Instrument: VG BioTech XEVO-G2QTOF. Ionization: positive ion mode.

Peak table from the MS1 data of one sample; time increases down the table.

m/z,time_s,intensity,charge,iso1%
511.214,260,2.6e2,-,-
512.205,260,2.2e2,-,-
651.219,260,1.9e2,-,-
515.218,260,1.6e2,-,-
252.144,260,1.4e2,-,-
193.120,261,1.5e2,-,-
484.204,262,3.8e2,1,25
192.143,262,2.7e2,-,-
376.283,262,1.9e2,-,-
791.317,262,1.5e2,-,-
137.096,262,4.4e2,-,-
159.115,262,2.3e2,-,-
171.993,262,1.5e2,-,-
544.231,262,1.4e2,-,-
650.225,263,5.2e2,-,-
314.141,263,4.3e2,-,-
110.020,263,4.0e2,-,-
165.090,263,3.4e2,-,-
851.288,263,3.3e2,-,-
455.201,263,2.8e2,-,-
405.135,263,2.2e2,-,-
838.312,263,2.0e2,-,-
544.220,263,1.9e2,-,-
562.199,263,1.8e2,-,-
853.325,263,1.6e2,-,-
527.181,263,1.4e2,-,-
777.236,263,1.4e2,-,-
219.172,263,5.0e2,1,26
287.057,263,3.2e2,-,-
345.129,263,2.1e2,-,-
712.259,263,1.6e2,-,-
582.169,263,1.5e2,-,-
125.096,263,1.3e2,-,-
606.277,263,3.9e2,-,-
153.127,263,3.8e2,-,-
711.245,263,3.2e2,-,-
128.950,263,2.2e2,-,-
851.258,263,1.4e2,-,-
407.114,263,1.3e2,-,-
154.988,263,1.3e2,-,-
837.283,264,4.2e2,-,-
700.260,264,2.0e2,-,-
237.182,264,1.7e2,-,-
531.112,264,1.2e2,-,-
837.299,264,4.4e2,-,-
234.149,264,3.3e2,-,-
479.116,264,1.6e2,-,-
662.260,264,1.5e2,-,-
613.226,264,1.2e2,-,-
662.226,265,2.6e2,-,-
410.156,265,2.6e2,-,-
186.955,265,2.3e2,-,-
560.259,265,2.2e2,-,-
604.263,265,2.8e2,-,-
852.279,265,2.4e2,-,-
664.284,265,2.4e2,-,-
509.160,265,1.7e2,-,-
141.088,265,1.6e2,-,-
167.106,266,3.1e2,-,-
265.158,266,1.2e2,-,-
562.195,268,3.0e2,-,-
535.105,268,2.7e2,-,-
565.215,268,2.4e2,-,-
416.247,268,1.2e2,-,-
588.246,269,1.7e2,-,-
822.327,269,3.3e2,-,-
1296.406,270,2.5e2,-,-
618.257,270,2.0e2,-,-
618.231,272,4.6e2,-,-
527.194,272,3.6e2,-,-
562.254,272,2.7e2,-,-
660.247,272,1.8e2,-,-
576.297,272,1.7e2,-,-
661.252,272,1.6e2,-,-
487.203,273,4.2e2,-,-
184.982,273,1.4e2,-,-
607.157,273,1.1e2,-,-
705.207,276,4.2e2,-,-
838.306,276,3.4e2,-,-
219.177,276,2.9e2,-,-
837.262,276,2.5e2,-,-
528.213,276,2.1e2,-,-
147.115,276,1.8e2,-,-
588.285,276,1.2e2,-,-
706.252,277,5.0e2,-,-
237.184,277,2.2e2,-,-
331.143,277,5.3e2,-,-
235.172,277,2.9e2,-,-
823.313,277,2.5e2,-,-
646.267,277,1.8e2,-,-
397.222,277,1.5e2,-,-
177.052,277,1.2e2,-,-
588.260,279,3.7e2,-,-
507.165,279,2.7e2,-,-
642.234,279,1.6e2,-,-
604.267,280,3.2e2,-,-
184.990,280,1.9e2,-,-
169.976,280,1.8e2,-,-
525.178,281,4.1e2,-,-
590.274,281,2.7e2,-,-
